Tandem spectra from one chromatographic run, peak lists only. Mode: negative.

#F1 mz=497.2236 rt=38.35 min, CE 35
157.0028 / 13%, 174.9419 / 43%, 275.0444 / 27%, 321.3089 / 61%, 365.1631 / 16%, 379.2886 / 28%, 396.8376 / 31%, 409.0797 / 22%,
417.4201 / 12%, 437.2379 / 61%, 451.3546 / 18%, 452.9843 / 17%, 461.3882 / 30%, 479.2911 / 100%

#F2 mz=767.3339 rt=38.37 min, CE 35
305.3440 / 3%, 327.1927 / 100%, 505.5001 / 6%, 507.4398 / 14%, 545.0888 / 6%, 563.4091 / 3%, 585.7122 / 4%, 605.2974 / 13%,
651.4561 / 7%, 661.6867 / 4%, 667.4219 / 4%, 681.3345 / 3%, 723.2759 / 33%, 748.9667 / 10%

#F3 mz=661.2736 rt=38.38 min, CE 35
302.3440 / 7%, 363.2475 / 4%, 413.3973 / 7%, 432.1494 / 4%, 498.3970 / 10%, 542.9928 / 5%, 561.9969 / 10%, 574.2899 / 100%,
599.1142 / 10%, 600.4098 / 9%, 617.9948 / 19%, 618.6293 / 2%, 633.9355 / 7%, 644.5048 / 7%

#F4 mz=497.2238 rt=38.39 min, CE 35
160.9822 / 15%, 174.8921 / 41%, 275.0343 / 47%, 321.2402 / 88%, 365.1606 / 13%, 379.3914 / 23%, 397.0842 / 56%, 408.8756 / 23%,
437.4155 / 69%, 451.2646 / 19%, 453.2257 / 17%, 461.4319 / 14%, 478.0987 / 13%, 479.3351 / 100%

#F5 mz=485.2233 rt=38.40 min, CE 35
439.2939 / 100%

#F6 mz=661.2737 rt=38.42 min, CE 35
331.1986 / 2%, 458.2338 / 6%, 498.2073 / 4%, 500.6041 / 2%, 518.4079 / 3%, 562.1910 / 10%, 570.5199 / 3%, 572.1374 / 14%,
574.2131 / 100%, 618.1586 / 5%, 644.1577 / 18%

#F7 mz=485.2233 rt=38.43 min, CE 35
439.2726 / 100%

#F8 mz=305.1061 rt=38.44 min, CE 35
135.0288 / 2%, 158.9912 / 4%, 161.0811 / 4%, 205.0007 / 26%, 225.1290 / 8%, 246.0549 / 4%, 261.1526 / 100%, 269.0318 / 5%,
286.1276 / 3%, 287.1937 / 17%

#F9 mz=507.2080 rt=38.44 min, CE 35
161.1497 / 2%, 174.9483 / 3%, 335.2079 / 3%, 389.2594 / 2%, 417.1440 / 3%, 447.3453 / 7%, 461.3398 / 100%, 471.1432 / 2%,
488.8496 / 2%, 489.4516 / 10%

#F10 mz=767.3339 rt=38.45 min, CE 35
305.1973 / 15%, 327.1429 / 100%, 447.4400 / 14%, 507.3358 / 10%, 544.8472 / 7%, 587.0887 / 7%, 602.7261 / 6%, 605.0728 / 12%,
647.2028 / 10%, 651.3036 / 39%, 688.9744 / 7%, 723.1140 / 55%, 731.2837 / 14%, 749.4080 / 22%

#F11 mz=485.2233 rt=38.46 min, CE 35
439.3120 / 100%

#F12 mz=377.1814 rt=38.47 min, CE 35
169.0756 / 2%, 171.0168 / 2%, 178.9996 / 2%, 196.1035 / 3%, 215.2647 / 9%, 299.0917 / 3%, 317.2151 / 4%, 329.0009 / 6%,
331.1412 / 100%, 359.1752 / 14%

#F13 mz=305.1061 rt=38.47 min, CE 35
169.1060 / 2%, 178.8976 / 14%, 204.8857 / 42%, 219.0715 / 2%, 220.1334 / 3%, 224.9453 / 20%, 243.1819 / 8%, 245.2093 / 4%,
259.0807 / 10%, 261.1848 / 100%, 273.1374 / 12%, 287.1118 / 19%

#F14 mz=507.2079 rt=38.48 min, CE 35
335.0270 / 2%, 447.2328 / 10%, 461.2314 / 100%, 489.3020 / 12%

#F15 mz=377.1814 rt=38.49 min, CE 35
125.1208 / 2%, 179.0913 / 8%, 187.1774 / 6%, 197.0513 / 5%, 215.0550 / 7%, 277.1027 / 4%, 315.0800 / 7%, 316.9519 / 3%,
331.3073 / 100%, 333.1550 / 3%, 335.1538 / 2%, 358.3672 / 2%

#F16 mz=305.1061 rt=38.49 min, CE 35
96.8619 / 100%, 261.1771 / 6%

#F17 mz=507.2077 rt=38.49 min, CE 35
175.1331 / 3%, 335.1591 / 5%, 447.2825 / 3%, 461.3581 / 100%, 471.2727 / 3%, 489.2738 / 9%

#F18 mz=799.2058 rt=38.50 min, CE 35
239.1623 / 5%, 240.1641 / 9%, 255.0141 / 6%, 283.0684 / 12%, 284.0872 / 12%, 299.0995 / 100%, 313.1478 / 14%, 341.2106 / 8%,
353.2218 / 4%, 485.2490 / 4%, 605.3051 / 7%, 623.2657 / 70%, 637.3810 / 4%, 755.3273 / 7%

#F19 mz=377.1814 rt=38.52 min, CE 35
165.1819 / 4%, 215.1221 / 3%, 331.2116 / 100%, 333.1854 / 10%, 359.2361 / 2%

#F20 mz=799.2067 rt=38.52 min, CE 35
238.9594 / 6%, 240.0692 / 6%, 255.0640 / 6%, 283.0729 / 9%, 284.1327 / 12%, 297.9830 / 8%, 299.1044 / 100%, 313.1932 / 12%,
341.1227 / 10%, 371.0502 / 3%, 397.1251 / 3%, 605.2676 / 4%, 623.3524 / 80%, 755.3524 / 5%

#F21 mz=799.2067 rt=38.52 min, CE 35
239.1075 / 4%, 240.1518 / 7%, 255.0542 / 7%, 282.9978 / 10%, 284.0156 / 12%, 285.0796 / 3%, 298.1907 / 10%, 299.0989 / 100%,
300.0818 / 13%, 313.1798 / 10%, 341.1873 / 10%, 605.3640 / 6%, 623.2684 / 68%, 624.2709 / 22%

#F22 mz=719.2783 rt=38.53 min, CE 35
287.2058 / 22%, 431.0728 / 48%, 459.1079 / 37%, 497.4055 / 24%, 539.5754 / 15%, 542.7855 / 18%, 545.2705 / 17%, 589.5620 / 15%,
631.1054 / 16%, 667.3499 / 20%, 670.8915 / 15%, 675.1176 / 90%, 683.4432 / 15%, 701.1194 / 100%

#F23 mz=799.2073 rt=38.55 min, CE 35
240.1479 / 8%, 255.1848 / 10%, 283.0886 / 11%, 284.0835 / 15%, 298.1230 / 14%, 299.1735 / 100%, 313.1090 / 15%, 341.0986 / 11%,
355.1503 / 4%, 485.3337 / 6%, 605.2438 / 6%, 623.2405 / 86%, 673.2651 / 3%, 755.3720 / 4%

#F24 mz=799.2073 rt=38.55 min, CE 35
239.0239 / 5%, 240.0664 / 8%, 255.0772 / 9%, 283.1164 / 8%, 284.1196 / 15%, 298.0988 / 9%, 299.1150 / 100%, 300.1360 / 15%,
313.1786 / 9%, 341.1420 / 9%, 485.2088 / 5%, 605.2368 / 4%, 623.2778 / 63%, 624.2541 / 23%

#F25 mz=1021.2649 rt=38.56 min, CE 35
495.1578 / 21%, 513.2845 / 18%, 545.4017 / 15%, 547.3937 / 9%, 693.3990 / 7%, 827.3961 / 100%, 845.7159 / 18%, 853.7106 / 17%,
903.4771 / 27%, 905.6997 / 21%, 933.6160 / 12%, 959.5710 / 66%, 989.3953 / 22%, 1003.1741 / 63%

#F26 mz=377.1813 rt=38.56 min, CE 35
125.1216 / 3%, 182.0245 / 3%, 215.9744 / 2%, 315.1198 / 6%, 318.1538 / 13%, 332.2575 / 100%, 335.3596 / 3%, 359.1587 / 2%,
361.1786 / 19%

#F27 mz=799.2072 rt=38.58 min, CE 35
239.0500 / 5%, 240.1251 / 8%, 255.0302 / 8%, 283.0827 / 8%, 284.1505 / 13%, 298.3112 / 14%, 299.1547 / 100%, 300.1892 / 19%,
313.1209 / 12%, 341.1517 / 7%, 485.2542 / 4%, 605.2298 / 6%, 623.2355 / 62%, 624.3662 / 33%

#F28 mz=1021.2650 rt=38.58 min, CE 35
597.4691 / 17%, 679.7297 / 13%, 749.0780 / 15%, 797.5396 / 25%, 825.1548 / 51%, 845.4307 / 44%, 887.8101 / 40%, 888.7091 / 21%,
905.2512 / 34%, 985.7067 / 92%, 993.5408 / 100%, 1002.4948 / 100%, 1004.1055 / 21%

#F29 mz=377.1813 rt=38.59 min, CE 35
170.9633 / 2%, 215.0033 / 6%, 240.9154 / 6%, 243.1303 / 7%, 331.2001 / 19%, 332.3193 / 100%, 333.3571 / 5%, 334.1213 / 3%,
348.3553 / 3%, 359.3118 / 7%, 360.1515 / 16%

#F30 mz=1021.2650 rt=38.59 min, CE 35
418.9484 / 47%, 497.0644 / 67%, 554.1316 / 42%, 679.4154 / 52%, 702.7161 / 38%, 738.6913 / 43%, 827.5676 / 64%, 845.4854 / 45%,
875.4062 / 75%, 905.1665 / 36%, 960.4563 / 57%, 978.6603 / 70%, 1003.5712 / 73%, 1004.4595 / 100%

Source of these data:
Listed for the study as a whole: Petroselinum crispum, blank sample
Instrument: LTQ-FT (Thermo Fisher Scientific)
This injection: cultivar: Paramount; treatment: cultivation shelf grown, 15N labeled; organism: Petroselinum crispum
Project: LC-MS analysis of parsley
